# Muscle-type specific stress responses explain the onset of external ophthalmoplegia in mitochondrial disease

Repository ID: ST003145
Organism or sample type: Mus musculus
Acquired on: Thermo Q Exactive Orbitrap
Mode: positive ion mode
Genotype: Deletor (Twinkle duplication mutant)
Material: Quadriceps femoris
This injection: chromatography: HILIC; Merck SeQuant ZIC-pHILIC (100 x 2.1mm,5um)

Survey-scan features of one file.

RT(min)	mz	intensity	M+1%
3.97	338.342	1.2e5	-
3.99	358.893	1.3e5	-
4.01	162.058	3.0e5	-
4.01	117.055	1.5e5	-
4.03	211.119	1.9e6	9
4.03	158.154	1.7e6	12
4.03	224.128	1.5e6	16
4.03	283.140	1.3e6	12
4.03	181.053	7.5e5	8
4.03	222.113	4.6e5	-
4.03	194.118	3.9e5	-
4.03	130.958	3.4e5	-
4.03	203.035	2.9e5	-
4.03	189.124	2.7e5	-
4.03	212.103	2.1e5	-
4.03	206.081	2.0e5	-
4.03	212.033	2.0e5	-
4.03	304.300	1.8e5	-
4.03	85.028	1.7e5	-
4.03	167.107	1.4e5	-
4.03	215.103	1.3e5	-
4.03	139.037	1.1e5	-
4.05	217.119	1.6e5	-
4.07	71.049	1.4e5	-
4.08	113.071	1.7e5	-
4.08	102.055	1.4e5	-
4.10	104.071	1.7e6	-
4.10	273.046	6.2e5	11
4.10	232.145	3.8e5	-
4.10	136.022	3.8e5	-
4.10	169.086	1.2e5	-
4.12	376.233	3.6e5	27
4.12	313.039	2.9e5	-
4.12	254.137	1.5e5	-
4.14	173.081	4.4e5	-
4.14	85.028	2.9e5	-
4.14	217.108	2.8e5	-
4.14	423.096	2.7e5	25
4.14	128.949	2.6e5	-
4.14	179.074	2.5e5	-
4.14	233.152	2.1e5	-
4.14	252.026	1.2e5	-
4.16	74.097	2.6e6	-
4.16	172.116	3.5e5	-
4.16	203.223	3.0e5	-
4.16	163.112	3.0e5	-
4.16	181.064	2.6e5	-
4.16	128.959	2.5e5	-
4.16	172.097	2.4e5	-
4.16	178.053	2.2e5	-
4.16	156.949	2.1e5	-
4.16	209.154	1.7e5	-
4.16	245.096	1.5e5	-
4.16	179.093	1.3e5	-
4.16	258.279	1.3e5	-
4.16	170.950	1.1e5	-
4.18	110.060	4.1e5	-
4.18	148.982	1.2e5	-
4.20	381.086	1.8e5	-
4.20	377.146	1.5e5	-
4.22	401.115	8.7e5	16
4.22	311.127	4.4e5	-
4.22	416.213	1.7e5	-
4.22	75.055	1.7e5	-
4.24	333.109	2.7e5	20
4.24	175.108	1.4e5	-
4.26	122.081	4.6e5	-
4.26	134.060	2.1e5	-
4.26	220.100	1.4e5	-
4.26	191.049	1.4e5	-
4.28	132.102	1.2e6	14
4.28	304.075	9.2e5	12
4.28	220.129	4.8e5	-
4.28	220.133	2.4e5	-
4.28	220.207	1.3e5	-
4.28	346.223	1.1e5	-
4.30	286.064	3.2e5	-
4.30	186.113	3.2e5	-
4.30	221.116	3.1e5	-
4.30	98.024	1.8e5	-
4.30	122.097	1.2e5	-
4.30	89.107	1.1e5	-
4.32	184.097	2.3e6	11
4.32	196.064	4.8e5	-
4.32	246.115	3.9e5	-
4.32	117.102	1.5e5	-
4.32	326.056	1.5e5	-
4.32	218.046	1.5e5	-
4.32	461.211	1.4e5	-
4.32	348.064	1.4e5	-
4.32	205.144	1.3e5	-
4.32	453.188	1.1e5	-
4.34	106.972	2.5e6	-
4.34	86.097	2.2e6	6
4.34	134.027	1.9e6	5
4.34	145.142	1.4e6	4
4.34	90.055	1.1e6	-
4.34	100.039	4.9e5	-
4.34	117.066	4.9e5	-
4.34	253.004	4.8e5	-
4.34	104.008	4.1e5	-
4.34	370.046	3.7e5	19
4.34	128.949	3.4e5	-
4.34	129.055	3.2e5	-
4.34	139.048	2.4e5	-
4.34	90.091	2.3e5	-
4.34	112.087	2.2e5	-
4.34	89.071	2.2e5	-
4.34	140.082	2.0e5	-
4.34	123.079	1.8e5	-
4.34	402.958	1.8e5	-
4.34	88.022	1.7e5	-
4.34	144.132	1.6e5	-
4.34	253.128	1.6e5	-
4.34	95.024	1.6e5	-
4.34	214.014	1.4e5	-
4.34	235.081	1.4e5	-
4.34	240.028	1.3e5	-
4.34	432.047	1.3e5	-
4.34	464.958	1.2e5	-
4.34	245.118	1.1e5	-
4.34	59.049	1.1e5	-
4.36	61.040	1.1e6	-
4.36	380.976	2.3e5	-
4.36	83.056	1.6e5	-
4.36	331.166	1.5e5	-
4.36	336.986	1.5e5	-
4.36	358.994	1.4e5	-
4.36	275.012	1.4e5	-
4.36	120.066	1.4e5	-
4.36	182.048	1.2e5	-
4.36	72.045	1.2e5	-
4.36	186.185	1.1e5	-
4.38	231.022	7.8e5	9
4.38	296.994	5.8e5	12
4.38	275.110	2.1e5	-
4.38	113.035	1.4e5	-
4.38	176.092	1.3e5	-
4.38	379.234	1.1e5	-
4.40	230.139	2.2e6	11
4.40	234.077	2.1e6	-
4.40	213.011	2.0e6	-
4.40	160.133	1.9e6	8
4.40	156.999	1.2e6	-
4.40	194.085	9.6e5	8
4.40	191.029	7.6e5	-
4.40	190.108	7.2e5	-
4.40	179.118	5.0e5	-
4.40	318.976	3.8e5	-
4.40	182.081	2.9e5	-
4.40	162.113	2.6e5	-
4.40	215.126	2.2e5	-
4.40	183.102	2.1e5	-
4.40	202.144	1.9e5	-
4.40	193.134	1.8e5	-
4.40	169.047	1.8e5	-
4.40	123.117	1.6e5	-
4.40	216.067	1.5e5	-
4.40	149.024	1.5e5	-
4.40	136.076	1.4e5	-
4.40	178.981	1.3e5	-
4.40	236.073	1.3e5	-
4.42	90.055	8.1e5	-
4.42	242.284	1.3e5	-
4.44	295.141	3.7e5	-
4.44	128.949	3.0e5	-
4.44	273.218	1.2e5	-
4.47	176.030	2.3e5	-
4.49	106.972	1.4e6	-
4.49	61.040	9.5e5	-
4.49	132.066	6.0e5	-
4.49	216.022	1.3e5	-
4.51	144.066	3.9e5	-
4.51	309.184	3.0e5	-
4.53	268.089	4.9e5	-
4.53	257.114	2.8e5	-
4.53	268.124	2.3e5	-
4.53	323.122	1.8e5	-
4.53	479.192	1.8e5	-
4.53	128.107	1.7e5	-
4.53	143.071	1.3e5	-
4.53	171.138	1.2e5	-
4.55	162.076	3.5e5	-
4.55	196.947	1.7e5	-
4.55	67.025	1.4e5	-
4.55	267.009	1.1e5	-
4.57	269.101	1.0e6	-
4.57	156.954	2.3e5	-
4.57	294.101	1.9e5	-
4.57	313.176	1.1e5	-
4.59	99.055	2.2e5	-
4.59	290.086	1.2e5	-
4.59	205.119	1.1e5	-
4.59	400.244	1.1e5	-
4.61	268.092	3.5e5	-
4.61	274.165	1.9e5	-
4.61	267.986	1.2e5	-
4.63	82.053	2.1e6	-
4.63	301.140	1.6e6	17
4.63	106.972	1.4e6	-
4.63	112.039	3.4e5	-
4.63	119.070	1.7e5	-
4.63	281.295	1.4e5	-
4.63	60.056	1.1e5	-
4.65	104.071	1.5e6	-
4.65	72.081	3.9e5	-
4.65	139.073	3.6e5	-
4.65	255.145	3.3e5	-
4.65	70.065	1.5e5	-
4.67	472.175	2.2e5	-
4.67	261.108	1.4e5	-
4.67	296.052	1.2e5	-
4.69	106.972	1.3e6	-
4.69	128.949	2.9e5	-
4.69	258.109	2.2e5	-
4.69	149.092	2.2e5	-
4.69	240.143	1.8e5	-
4.69	178.053	1.6e5	-
4.69	504.176	1.2e5	-
4.69	283.089	1.2e5	-
4.69	419.132	1.1e5	-
4.71	164.092	2.3e6	6
4.71	182.103	2.0e6	6
4.71	187.058	1.7e6	7
4.71	82.053	1.6e6	-
4.71	165.076	1.6e6	7
4.71	124.112	1.6e6	10
4.71	147.065	3.9e5	-
4.71	173.129	3.9e5	-
4.71	207.113	3.5e5	-
4.71	339.082	3.2e5	-
4.73	317.100	7.8e5	-
4.73	103.039	1.5e5	-
4.73	234.983	1.4e5	-
4.73	112.051	1.1e5	-
4.77	139.073	1.5e5	-
4.77	87.044	1.2e5	-
4.79	139.050	4.8e5	-
4.79	376.212	1.1e5	-
4.81	342.239	6.8e5	-
4.81	305.189	2.5e5	-
4.83	184.170	5.9e5	-
4.83	269.124	5.6e5	-
4.83	139.042	4.4e5	-
4.83	128.959	2.0e5	-
4.83	126.055	1.6e5	-
4.83	200.165	1.0e5	-
4.85	136.056	7.2e5	-
4.85	128.949	2.1e5	-
4.85	211.997	1.7e5	-
4.87	126.066	3.9e5	-
4.87	282.191	1.1e5	-
4.88	137.059	1.5e6	4
4.88	160.062	2.9e5	-
4.88	119.035	2.6e5	-
4.88	182.081	1.6e5	-
4.88	158.044	1.2e5	-
4.90	106.972	1.5e6	-
4.90	61.040	1.0e6	-
4.90	216.232	1.8e5	-
4.90	232.255	1.1e5	-
4.92	136.069	5.6e5	-
4.92	96.044	4.2e5	-
4.92	214.051	2.3e5	-
4.92	136.104	2.3e5	-
4.92	132.077	2.0e5	-
4.92	136.070	1.7e5	-
4.92	136.053	1.5e5	-
4.94	192.069	1.3e6	-
4.94	146.118	9.2e5	9
4.94	220.143	2.4e5	-
4.94	236.033	2.3e5	-
4.94	271.093	1.8e5	-
4.94	243.117	1.7e5	-
4.94	210.170	1.4e5	-
4.94	343.242	1.3e5	-
4.96	174.059	2.4e5	-
4.96	144.102	1.2e5	-
4.98	218.128	1.7e5	-
4.98	218.148	1.4e5	-
5.00	249.121	4.1e5	-
5.00	111.092	2.5e5	-
5.00	115.087	1.8e5	-
5.00	85.028	1.6e5	-
5.06	95.060	2.5e5	-
5.06	326.254	2.4e5	-
5.06	70.064	1.4e5	-
5.08	242.158	6.9e5	-
5.08	72.081	6.1e5	-
5.08	56.013	2.2e5	-
5.08	101.071	1.8e5	-
5.08	111.055	1.7e5	-
5.10	86.071	1.3e6	-
5.10	303.987	5.8e5	-
5.10	325.995	4.2e5	-
5.10	58.065	1.8e5	-
5.10	72.045	1.7e5	-
5.12	230.152	2.5e6	-
5.12	318.191	5.8e5	-
5.12	70.065	5.4e5	-
5.12	369.959	3.0e5	-
5.12	355.072	2.8e5	-
5.12	145.178	1.9e5	-
5.14	229.143	2.6e6	-
5.14	249.107	2.6e6	-
5.14	231.161	2.0e6	-
5.14	228.123	1.8e6	-
5.14	114.072	1.6e6	-
5.14	242.012	1.5e6	-
5.14	263.995	1.4e6	-
5.14	271.089	1.3e6	-
5.14	114.033	1.2e6	-
5.14	198.023	6.7e5	-
5.14	199.057	5.2e5	-
5.14	229.250	5.1e5	-
5.14	177.075	3.6e5	-
5.14	347.977	3.1e5	-
5.14	57.034	2.1e5	-
5.14	206.040	1.7e5	-
5.14	210.170	1.6e5	-
5.14	56.780	1.4e5	-
5.16	229.170	1.2e6	-
5.16	72.081	6.6e5	-
5.16	229.062	6.3e5	-
5.18	293.071	7.7e5	-
5.18	142.086	3.9e5	-
5.18	57.288	3.7e5	-
5.18	255.144	3.5e5	-
5.18	151.097	2.5e5	-
5.18	326.254	2.2e5	-
5.18	225.132	1.7e5	-
5.20	141.066	1.4e6	-
5.20	251.137	7.1e5	-
5.20	70.065	6.1e5	-
5.20	58.065	4.5e5	-
5.20	250.111	2.8e5	-
5.20	59.073	2.8e5	-
5.20	143.082	2.5e5	-
5.20	291.129	1.7e5	-
5.20	159.027	1.5e5	-
5.21	144.175	1.9e6	-
5.21	114.099	1.0e6	-
5.21	114.035	7.1e5	-
5.21	232.162	3.1e5	-
5.21	345.091	2.7e5	-
5.21	352.198	2.1e5	-
5.21	229.433	1.7e5	-
5.21	59.072	1.4e5	-
5.21	91.687	1.1e5	-
5.23	215.126	1.7e5	-
5.25	119.090	2.1e5	-
5.25	192.106	1.3e5	-
5.27	229.173	4.7e5	-
5.27	74.071	4.7e5	-
5.27	323.109	3.3e5	-
5.27	125.083	1.2e5	-
5.29	166.073	9.8e5	-
5.29	137.046	5.1e5	-
5.29	166.078	4.5e5	-
5.29	136.022	3.8e5	-
5.29	144.982	3.4e5	-
5.29	60.081	1.3e5	-
5.31	131.049	2.3e5	-
5.31	152.022	1.6e5	-
5.31	192.159	1.3e5	-
5.31	55.018	1.1e5	-
5.31	202.015	1.1e5	-
5.33	360.195	3.7e5	-
5.33	325.154	3.1e5	-
5.33	399.997	3.0e5	-
5.33	144.066	1.7e5	-
5.33	227.029	1.7e5	-
5.33	168.123	1.2e5	-
5.33	169.086	1.2e5	-
5.35	166.078	6.7e5	-
5.35	276.181	5.8e5	-
5.35	356.007	5.4e5	-
5.35	130.086	3.5e5	-
5.35	132.066	2.0e5	-
5.35	277.126	1.7e5	-
5.35	77.038	1.6e5	-
5.35	171.076	1.5e5	-
5.35	212.033	1.3e5	-
5.35	483.979	1.1e5	-
5.37	125.071	1.6e5	-
5.39	166.100	1.8e5	-
5.39	91.054	1.6e5	-
5.39	166.108	1.6e5	-
5.39	266.017	1.4e5	-
5.41	239.139	1.1e6	-
5.41	131.049	6.7e5	11
5.41	118.065	6.3e5	-
5.41	377.174	1.5e5	-
5.41	269.124	1.3e5	-
5.41	190.077	1.2e5	-
5.41	243.111	1.2e5	-
5.43	194.085	1.4e6	-
5.43	316.015	1.2e6	12
5.43	397.111	1.0e6	16
5.43	149.060	7.7e5	15
